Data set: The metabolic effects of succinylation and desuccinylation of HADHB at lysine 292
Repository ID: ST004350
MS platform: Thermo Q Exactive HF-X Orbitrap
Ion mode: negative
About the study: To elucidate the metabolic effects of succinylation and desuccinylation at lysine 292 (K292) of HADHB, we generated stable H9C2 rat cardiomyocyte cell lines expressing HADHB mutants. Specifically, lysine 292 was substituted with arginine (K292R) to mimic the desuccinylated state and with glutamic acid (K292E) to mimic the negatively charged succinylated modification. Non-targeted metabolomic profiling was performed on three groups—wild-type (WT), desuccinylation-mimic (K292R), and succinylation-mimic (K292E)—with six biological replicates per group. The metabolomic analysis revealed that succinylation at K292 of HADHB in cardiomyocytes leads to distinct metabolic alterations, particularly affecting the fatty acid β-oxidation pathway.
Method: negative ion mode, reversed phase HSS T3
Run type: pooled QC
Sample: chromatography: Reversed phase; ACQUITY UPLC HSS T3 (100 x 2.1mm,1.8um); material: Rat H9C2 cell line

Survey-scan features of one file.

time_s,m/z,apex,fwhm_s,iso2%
308,253.0536,5.7e5,4,-
308,515.2901,5.2e5,6,-
308,149.0597,4.8e6,6,-
308,265.1073,8.0e5,9,-
308,293.0970,5.0e5,5,-
310,362.1613,1.3e6,4,-
310,102.0268,7.6e5,13,-
310,243.1608,6.9e5,7,-
310,178.0264,5.2e5,10,-
311,256.2352,3.3e6,327,-
311,264.1572,3.2e6,3,-
311,225.1485,2.4e6,5,-
311,514.2819,1.7e6,11,-
311,254.0300,9.7e5,4,-
311,305.1711,9.3e5,3,-
311,302.1318,9.2e5,3,-
311,508.1757,8.7e5,3,-
311,257.1757,7.8e5,5,-
311,415.0655,7.3e5,4,-
311,176.0918,6.1e5,73,-
311,157.0129,5.3e5,32,-
311,151.0756,5.3e5,10,-
311,101.0192,4.8e5,3,-
311,324.1783,4.3e6,5,-
311,340.1527,3.8e6,5,-
311,300.1351,2.9e6,5,-
311,362.1357,1.2e6,4,-
311,792.5683,7.4e5,8,-
311,417.2122,5.6e5,8,-
311,112.0392,5.6e5,38,-
311,130.0807,4.6e5,13,-
312,283.1546,1.3e6,5,-
312,273.1708,7.8e5,8,-
312,379.1319,6.1e5,4,-
312,313.1114,6.1e5,13,-
312,235.1333,5.9e5,8,-
312,249.0158,4.9e5,4,-
312,119.0491,4.6e5,10,-
313,201.1481,3.0e6,5,-
313,590.2002,1.2e6,8,-
313,247.0971,1.2e6,5,-
313,283.1168,5.5e5,8,-
314,271.1544,6.7e5,26,-
314,317.1594,5.5e5,6,-
314,110.0236,5.1e5,42,-
314,323.0275,5.0e5,14,-
314,343.2122,4.7e5,10,-
314,638.1877,4.4e5,7,-
314,401.0859,4.1e6,4,-
314,450.1724,3.5e6,4,-
314,271.1180,1.1e6,8,-
315,227.1289,4.3e6,7,-
315,225.1124,1.6e6,7,-
315,201.0244,8.9e5,75,-
316,255.0550,1.7e6,4,-
316,219.0656,1.0e6,4,-
316,183.1383,8.5e5,6,-
316,336.1274,7.2e5,6,-
316,600.3259,5.2e5,20,-
317,329.2325,2.7e6,10,-
317,338.1784,2.0e6,12,-
317,292.1588,1.8e6,3,-
317,165.0546,1.5e6,7,-
317,464.3128,1.0e6,17,-
317,212.9099,5.1e5,68,-
317,267.1604,2.2e6,6,-
317,241.1080,1.2e6,5,-
317,344.1885,9.1e5,7,-
317,166.0862,8.7e5,5,-
317,244.1011,6.2e5,10,-
318,231.0636,4.6e6,4,-
318,290.1964,1.5e6,4,-
318,207.0192,8.9e5,3,-
318,255.8218,4.9e5,4,-
319,171.9795,2.4e6,4,-
319,195.8100,2.0e6,41,-
319,267.1228,1.2e6,5,-
319,173.9773,8.4e5,4,-
319,207.0656,8.3e5,7,-
319,152.0018,7.8e5,9,-
319,336.9825,7.6e5,4,-
319,218.1030,4.4e5,7,-
320,301.0049,1.8e6,4,-
320,156.0659,6.3e5,42,-
320,257.2392,4.4e5,37,-
320,243.1599,4.4e5,7,-
320,187.1335,3.9e6,5,-
320,197.8077,2.4e6,45,-
320,548.2055,1.6e6,3,-
320,159.0445,6.5e5,5,-
320,373.1799,5.6e5,5,-
320,191.0709,5.4e5,12,-
320,269.0334,4.8e5,5,-
321,245.0790,1.8e6,5,-
321,423.2649,1.4e6,7,-
321,251.0944,1.1e6,12,-
321,309.1005,8.0e5,13,-
321,221.0348,6.1e5,4,-
321,215.0323,4.9e5,25,-
321,112.9892,4.5e5,6,-
